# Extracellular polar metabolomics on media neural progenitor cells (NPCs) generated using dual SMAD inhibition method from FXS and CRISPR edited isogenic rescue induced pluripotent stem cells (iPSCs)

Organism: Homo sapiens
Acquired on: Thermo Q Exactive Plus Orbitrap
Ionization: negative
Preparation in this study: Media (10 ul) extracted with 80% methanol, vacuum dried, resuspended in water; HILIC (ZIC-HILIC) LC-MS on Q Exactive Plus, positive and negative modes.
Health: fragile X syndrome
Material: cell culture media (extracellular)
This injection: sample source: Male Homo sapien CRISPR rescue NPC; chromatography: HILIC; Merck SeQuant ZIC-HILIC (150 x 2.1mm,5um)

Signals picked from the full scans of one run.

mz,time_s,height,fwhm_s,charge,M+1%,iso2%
132.019,769,8.1e4,7,-,-,-
89.013,769,7.8e4,12,-,-,-
162.041,769,7.7e4,94,-,-,-
191.093,769,7.5e4,12,-,-,-
117.927,770,8.8e4,30,-,-,-
140.045,770,8.3e4,7,-,-,-
138.030,770,7.7e4,7,-,-,-
96.055,770,7.5e4,19,-,-,-
341.192,771,1.2e5,13,1,13,-
149.071,772,9.4e4,151,-,-,-
177.041,772,7.9e4,12,-,-,-
104.034,773,8.3e4,55,-,-,-
135.029,775,1.9e5,47,-,-,-
172.950,775,1.3e5,11,-,-,-
204.066,775,7.8e4,30,-,-,-
171.077,776,1.0e5,115,-,-,-
205.050,776,7.4e4,102,-,-,-
172.964,778,1.2e5,10,-,-,-
173.110,778,9.3e4,9,-,-,-
169.097,779,3.9e5,104,-,-,-
165.039,779,2.5e5,201,-,-,-
172.950,779,1.2e5,11,-,-,-
174.101,780,2.7e5,22,-,-,-
173.096,780,1.2e5,23,-,-,-
193.090,780,1.0e5,73,-,-,-
213.084,780,8.7e4,22,-,-,-
543.296,781,1.1e5,19,-,-,-
156.077,782,5.4e5,20,-,-,-
178.058,782,1.7e5,27,-,-,-
485.027,782,1.5e5,23,1,22,-
695.440,782,1.2e5,14,1,27,-
185.154,782,7.3e4,19,-,-,-
134.036,783,5.3e5,6,-,-,-
521.328,783,4.0e5,15,1,21,4
134.052,783,4.0e5,7,-,-,-
118.050,783,1.2e5,180,-,-,-
347.216,784,2.6e5,17,1,17,-
565.294,784,8.8e4,20,1,18,-
195.085,785,3.4e5,33,-,-,-
132.085,785,2.8e5,24,-,-,-
229.062,785,9.0e4,33,-,-,-
347.070,785,1.4e5,22,-,-,-
154.061,786,2.0e5,39,-,-,-
133.997,786,1.2e5,14,-,-,-
173.097,786,1.1e5,17,-,-,-
172.950,786,1.1e5,19,-,-,-
190.050,786,7.7e4,92,-,-,-
134.051,788,3.7e5,29,-,-,-
134.053,789,1.6e5,10,-,-,-
195.050,789,8.8e4,88,-,-,-
156.066,790,7.6e4,73,-,-,-
134.036,792,5.3e5,9,-,-,-
166.061,792,1.6e5,72,-,-,-
156.056,792,1.2e5,23,-,-,-
199.073,792,9.7e4,33,-,-,-
185.046,792,9.7e4,109,-,-,-
76.003,792,9.5e4,20,-,-,-
151.062,792,7.6e4,14,-,-,-
133.051,793,7.9e5,11,-,-,-
176.046,793,1.3e5,55,-,-,-
140.045,793,1.2e5,30,-,-,-
96.055,793,1.1e5,56,-,-,-
119.060,793,1.1e5,33,-,-,-
126.018,793,9.9e4,37,-,-,-
211.073,793,8.9e4,33,-,-,-
104.024,793,8.8e4,11,-,-,-
155.035,793,8.8e4,10,-,-,-
191.093,793,8.6e4,19,-,-,-
155.045,793,8.4e4,70,-,-,-
100.003,793,8.0e4,23,-,-,-
218.068,793,7.6e4,10,-,-,-
134.041,795,3.5e5,12,-,-,-
153.066,795,8.8e4,135,-,-,-
134.071,796,1.3e5,20,-,-,-
110.071,796,1.3e5,53,-,-,-
117.927,796,1.1e5,39,-,-,-
98.035,796,1.1e5,30,-,-,-
162.030,796,7.7e4,36,-,-,-
272.883,798,1.3e5,68,-,-,-
93.045,798,8.1e4,73,-,-,-
134.036,799,6.9e5,17,-,-,-
134.051,799,4.1e5,16,-,-,-
116.024,799,2.3e5,45,-,-,-
94.003,799,1.8e5,13,-,-,-
135.030,799,1.7e5,40,-,-,-
164.082,799,1.5e5,53,-,-,-
205.073,799,1.3e5,45,-,-,-
132.019,799,1.3e5,16,-,-,-
172.964,799,1.2e5,14,-,-,-
178.061,799,1.2e5,6,-,-,-
89.013,799,1.2e5,37,-,-,-
172.051,799,1.1e5,23,-,-,-
135.019,799,1.1e5,23,-,-,-
135.066,799,1.1e5,34,-,-,-
177.041,799,1.1e5,13,-,-,-
165.077,799,1.1e5,42,-,-,-
158.035,799,1.1e5,7,-,-,-
230.104,799,1.1e5,14,-,-,-
213.078,799,1.1e5,20,-,-,-
180.077,799,1.0e5,16,-,-,-
134.060,799,1.0e5,7,-,-,-
203.093,799,9.6e4,43,-,-,-
229.084,799,9.5e4,7,-,-,-
117.045,799,9.4e4,22,-,-,-
142.040,799,8.7e4,37,-,-,-
207.066,801,8.8e4,134,-,-,-
84.019,801,8.1e4,16,-,-,-
153.030,801,8.1e4,30,-,-,-
134.041,802,3.9e5,6,-,-,-
94.976,802,1.4e5,13,-,-,-
172.949,802,1.4e5,33,-,-,-
162.055,802,9.3e4,26,-,-,-
293.891,803,2.3e5,103,-,-,-
195.905,803,1.6e5,65,-,-,-
94.983,805,1.3e5,6,-,-,-
136.053,805,7.5e4,20,-,-,-
205.050,806,9.6e4,124,-,-,-
204.066,806,8.1e4,71,-,-,-
311.902,808,1.9e5,98,-,-,-
134.056,808,1.2e5,6,-,-,-
74.992,809,2.6e5,13,-,-,-
134.071,809,1.3e5,13,-,-,-
94.976,809,1.2e5,14,-,-,-
151.062,809,7.5e4,10,-,-,-
370.869,812,2.2e5,97,1,29,-
114.932,812,1.4e5,10,-,-,-
134.096,812,1.4e5,78,-,-,-
312.899,812,1.2e5,102,-,-,-
135.030,814,1.7e5,6,-,-,-
134.036,815,3.7e5,4,-,-,-
134.042,815,3.0e5,6,-,-,-
133.051,818,7.5e5,10,1,18,-
134.041,818,3.8e5,16,-,-,-
134.051,818,3.1e5,10,-,-,-
124.016,818,8.9e4,217,-,-,-
213.078,818,8.5e4,22,-,-,-
185.111,818,7.3e4,40,-,-,-
134.096,819,1.4e5,9,-,-,-
134.061,819,1.1e5,12,-,-,-
203.056,819,8.6e4,26,-,-,-
191.093,819,7.9e4,19,-,-,-
172.965,822,9.6e4,7,-,-,-
133.050,824,7.5e5,27,-,-,-
134.036,824,5.6e5,7,-,-,-
134.051,824,3.9e5,26,-,-,-
134.041,824,2.9e5,7,-,-,-
135.030,824,2.2e5,7,-,-,-
138.030,824,1.3e5,56,-,-,-
134.071,824,1.3e5,17,-,-,-
178.062,824,1.2e5,39,-,-,-
156.056,824,9.6e4,16,-,-,-
135.019,824,9.5e4,13,-,-,-
135.066,824,9.4e4,9,-,-,-
98.035,824,9.2e4,9,-,-,-
79.029,824,9.0e4,12,-,-,-
176.082,824,9.0e4,17,-,-,-
158.035,824,9.0e4,17,-,-,-
199.073,824,8.5e4,17,-,-,-
153.030,824,8.5e4,19,-,-,-
95.060,824,8.5e4,89,-,-,-
211.073,824,8.2e4,37,-,-,-
126.018,824,8.1e4,97,-,-,-
146.054,824,7.9e4,13,-,-,-
117.045,824,7.5e4,17,-,-,-
203.093,824,7.3e4,9,-,-,-
94.003,825,1.5e5,14,-,-,-
288.909,825,1.3e5,104,-,-,-
134.031,825,9.5e4,12,-,-,-
110.974,825,9.2e4,157,-,-,-
100.003,825,7.8e4,23,-,-,-
238.987,825,9.6e4,13,-,-,-
310.902,826,7.7e5,109,-,-,-
95.012,826,2.0e5,151,-,-,-
94.976,826,1.3e5,20,-,-,-
207.066,826,8.8e4,91,-,-,-
74.992,828,3.2e5,20,-,-,-
91.039,828,7.5e4,95,-,-,-
134.036,829,4.3e5,13,-,-,-
134.041,831,3.6e5,13,-,-,-
194.939,831,1.7e5,125,-,-,-
134.972,831,7.5e4,17,-,-,-
134.053,832,1.5e5,13,-,-,-
134.096,832,1.3e5,17,-,-,-
134.051,835,3.9e5,19,-,-,-
286.912,835,2.7e5,112,-,-,-
131.038,835,1.2e5,20,-,-,-
172.965,835,9.2e4,6,-,-,-
134.041,837,3.3e5,13,-,-,-
133.045,838,1.0e5,160,-,-,-
109.941,838,9.2e4,148,-,-,-
209.934,838,7.7e4,68,-,-,-
294.888,838,1.6e5,95,-,-,-
134.041,841,3.5e5,30,-,-,-
172.949,841,1.0e5,79,-,-,-
195.077,841,7.7e4,86,-,-,-
94.982,842,1.2e5,19,-,-,-
127.002,842,7.5e4,110,-,-,-
135.030,844,1.5e5,22,-,-,-
134.095,844,1.0e5,23,-,-,-
134.061,845,1.4e5,4,-,-,-
134.071,845,8.4e4,6,-,-,-
135.011,845,8.2e4,45,-,-,-
133.051,850,7.9e5,35,-,-,-
134.036,850,5.2e5,13,-,-,-
135.029,850,1.8e5,6,-,-,-
119.060,850,1.2e5,27,-,-,-
140.045,850,1.1e5,13,-,-,-
205.072,850,1.1e5,9,-,-,-
164.082,850,1.1e5,63,-,-,-
200.093,850,1.1e5,9,-,-,-
204.088,850,9.8e4,46,-,-,-
203.057,850,9.6e4,9,-,-,-
132.019,850,8.3e4,9,-,-,-
134.052,852,3.4e5,16,-,-,-
210.931,852,2.6e5,157,-,-,-
134.053,852,1.6e5,9,-,-,-
135.030,854,1.5e5,6,-,-,-
158.126,854,7.3e4,40,-,-,-
134.959,854,7.3e4,88,-,-,-
133.051,855,6.8e5,14,-,-,-
325.185,855,4.3e5,180,-,-,-
94.003,855,9.9e4,10,-,-,-
183.077,855,8.3e4,10,-,-,-
135.019,855,8.1e4,6,-,-,-
155.045,855,7.9e4,53,-,-,-
74.992,857,2.4e5,17,-,-,-
190.050,857,7.4e4,36,-,-,-
134.051,858,3.9e5,23,-,-,-
297.153,858,1.8e5,179,1,23,-
208.061,858,7.3e4,19,-,-,-
208.934,860,6.3e5,160,-,-,-
134.041,860,4.0e5,6,-,-,-
133.996,860,1.5e5,143,-,-,-
134.030,860,1.4e5,6,-,-,-
134.061,861,1.2e5,9,-,-,-
161.037,861,8.4e4,30,-,-,-
135.030,863,1.9e5,6,-,-,-
134.053,863,1.6e5,16,-,-,-
149.071,863,9.8e4,35,-,-,-
100.003,863,8.6e4,26,-,-,-
622.825,863,8.2e4,157,-,-,-
134.036,864,5.9e5,9,-,-,-
89.013,864,8.2e4,9,-,-,-
154.061,864,7.8e4,22,-,-,-
149.035,864,7.7e4,43,-,-,-
96.055,864,7.5e4,13,-,-,-
133.050,865,6.1e5,7,-,-,-
311.169,867,4.7e5,183,1,19,2
339.200,867,1.8e5,174,1,26,-
211.073,867,7.8e4,6,-,-,-
192.066,867,7.5e4,39,-,-,-
106.980,868,7.8e4,30,-,-,-
135.030,871,1.8e5,7,-,-,-
133.050,873,6.0e5,19,1,16,-
134.041,873,3.5e5,12,-,-,-
134.095,874,1.3e5,20,-,-,-
181.061,874,7.3e4,53,-,-,-
134.051,875,3.5e5,13,-,-,-
131.038,875,1.0e5,33,-,-,-
134.061,878,1.8e5,6,-,-,-
134.041,880,3.4e5,16,-,-,-
135.030,881,1.7e5,6,-,-,-
134.041,884,3.6e5,17,-,-,-
134.051,884,3.3e5,16,-,-,-
134.097,884,7.7e4,9,-,-,-
119.060,886,1.0e5,48,-,-,-
98.035,886,9.0e4,10,-,-,-
122.043,887,8.9e4,147,-,-,-
133.051,888,7.1e5,16,-,-,-
134.036,888,5.5e5,10,-,-,-
94.003,888,1.6e5,14,-,-,-
212.093,888,1.2e5,52,-,-,-
161.082,888,1.1e5,23,-,-,-
200.093,888,1.0e5,40,-,-,-
176.046,888,1.0e5,52,-,-,-
135.019,888,1.0e5,10,-,-,-
110.043,888,9.1e4,32,-,-,-
154.061,888,8.7e4,17,-,-,-
190.061,888,8.4e4,10,-,-,-
104.024,888,8.4e4,7,-,-,-
89.013,888,8.4e4,9,-,-,-
142.040,888,7.9e4,7,-,-,-
161.036,888,7.7e4,97,-,-,-
140.045,890,1.1e5,14,-,-,-
137.046,890,8.7e4,10,-,-,-
205.072,890,8.7e4,10,-,-,-
211.073,890,8.1e4,48,-,-,-
134.061,893,8.8e4,7,-,-,-
134.051,894,3.5e5,17,-,-,-
134.096,894,1.3e5,7,-,-,-
134.031,894,1.1e5,14,-,-,-
134.041,897,3.6e5,30,-,-,-
133.050,899,6.9e5,25,-,-,-
134.042,899,2.9e5,6,-,-,-
74.992,899,2.5e5,40,-,-,-
135.030,899,1.7e5,9,-,-,-
139.003,899,8.2e4,140,-,-,-
94.003,900,1.1e5,6,-,-,-
134.052,901,3.4e5,14,-,-,-
237.091,901,1.6e5,3,-,-,-
134.058,903,1.2e5,13,-,-,-
146.054,903,7.8e4,10,-,-,-
185.046,903,7.7e4,14,-,-,-
131.038,906,1.1e5,17,-,-,-
135.030,907,1.7e5,14,-,-,-
134.095,907,1.2e5,16,-,-,-
94.003,909,1.0e5,7,-,-,-
134.071,909,7.8e4,7,-,-,-
135.011,910,7.4e4,7,-,-,-
131.038,916,8.5e4,13,-,-,-
181.061,917,7.7e4,19,-,-,-
135.011,917,7.7e4,6,-,-,-
133.051,919,7.0e5,19,1,17,-
134.036,919,6.0e5,32,-,-,-
158.035,919,9.0e4,20,-,-,-
134.071,919,8.8e4,9,-,-,-
149.035,919,8.2e4,23,-,-,-
98.035,919,8.1e4,17,-,-,-
134.041,920,2.7e5,9,-,-,-
149.071,920,9.6e4,74,-,-,-
485.134,920,7.5e4,170,-,-,-
134.051,922,3.6e5,30,-,-,-
153.066,923,8.2e4,37,-,-,-
133.050,924,7.7e5,13,-,-,-
134.041,924,3.0e5,7,-,-,-
135.030,924,2.1e5,16,-,-,-
94.003,924,1.6e5,16,-,-,-
135.019,924,9.9e4,10,-,-,-
137.046,924,9.6e4,9,-,-,-
132.019,924,9.0e4,12,-,-,-
161.082,924,8.6e4,12,-,-,-
110.043,924,8.6e4,27,-,-,-
154.061,924,8.0e4,10,-,-,-
100.003,924,7.3e4,9,-,-,-
134.096,926,1.2e5,14,-,-,-
96.055,926,7.5e4,35,-,-,-
134.062,927,1.0e5,6,-,-,-
161.038,929,7.7e4,10,-,-,-
134.096,932,1.1e5,7,-,-,-
131.038,932,1.0e5,7,-,-,-
95.060,932,9.4e4,48,-,-,-
134.071,932,9.1e4,12,-,-,-
106.980,932,8.2e4,16,-,-,-
124.016,932,8.0e4,61,-,-,-
545.847,932,7.5e4,164,-,-,-
237.091,933,1.3e5,6,-,-,-
78.958,933,7.7e4,32,-,-,-
133.050,935,7.0e5,20,-,-,-
158.035,935,1.0e5,7,-,-,-
176.046,935,9.4e4,35,-,-,-
156.056,935,9.1e4,25,-,-,-
190.061,935,8.0e4,7,-,-,-
181.061,935,7.8e4,6,-,-,-
200.093,935,7.8e4,25,-,-,-
191.093,935,7.3e4,6,-,-,-
185.046,935,7.3e4,17,-,-,-
640.836,936,1.9e5,135,-,-,-
134.039,937,1.6e5,12,-,-,-
134.051,939,3.8e5,33,-,-,-
131.038,939,1.0e5,9,-,-,-
74.992,940,2.7e5,27,-,-,-
114.935,940,1.0e5,69,-,-,-
195.077,940,8.1e4,30,-,-,-
134.041,942,3.8e5,25,-,-,-
563.858,942,2.9e5,131,-,-,-
564.855,942,2.3e5,130,-,-,-
123.901,942,1.6e5,79,-,-,-
134.095,942,1.2e5,22,-,-,-
134.031,942,8.7e4,10,-,-,-
161.038,942,7.9e4,19,-,-,-
96.959,942,7.7e4,10,-,-,-
134.042,943,3.0e5,6,-,-,-
134.036,946,5.4e5,22,-,-,-
94.003,946,2.1e5,16,-,-,-
76.003,946,1.1e5,19,-,-,-
108.019,948,5.6e5,10,-,-,-
160.051,948,3.2e5,17,-,-,-
119.024,948,3.2e5,16,-,-,-
146.035,948,3.0e5,17,-,-,-
164.045,948,2.5e5,32,-,-,-
133.040,948,2.3e5,14,-,-,-
150.030,948,2.1e5,13,-,-,-
158.046,948,2.1e5,16,-,-,-
108.055,948,1.3e5,29,-,-,-
149.035,948,1.3e5,48,-,-,-
119.060,948,1.3e5,30,-,-,-
203.057,948,1.2e5,12,-,-,-
132.019,948,1.1e5,9,-,-,-
133.059,948,1.0e5,66,-,-,-
162.030,948,1.0e5,13,-,-,-
137.046,948,9.7e4,7,-,-,-
98.035,948,9.7e4,29,-,-,-
135.066,948,9.2e4,9,-,-,-
94.976,948,9.1e4,13,-,-,-
151.061,948,8.9e4,12,-,-,-
156.056,948,8.9e4,30,-,-,-
218.068,948,7.9e4,6,-,-,-
190.061,948,7.7e4,13,-,-,-
146.054,948,7.5e4,12,-,-,-
137.939,949,4.2e5,150,-,-,-
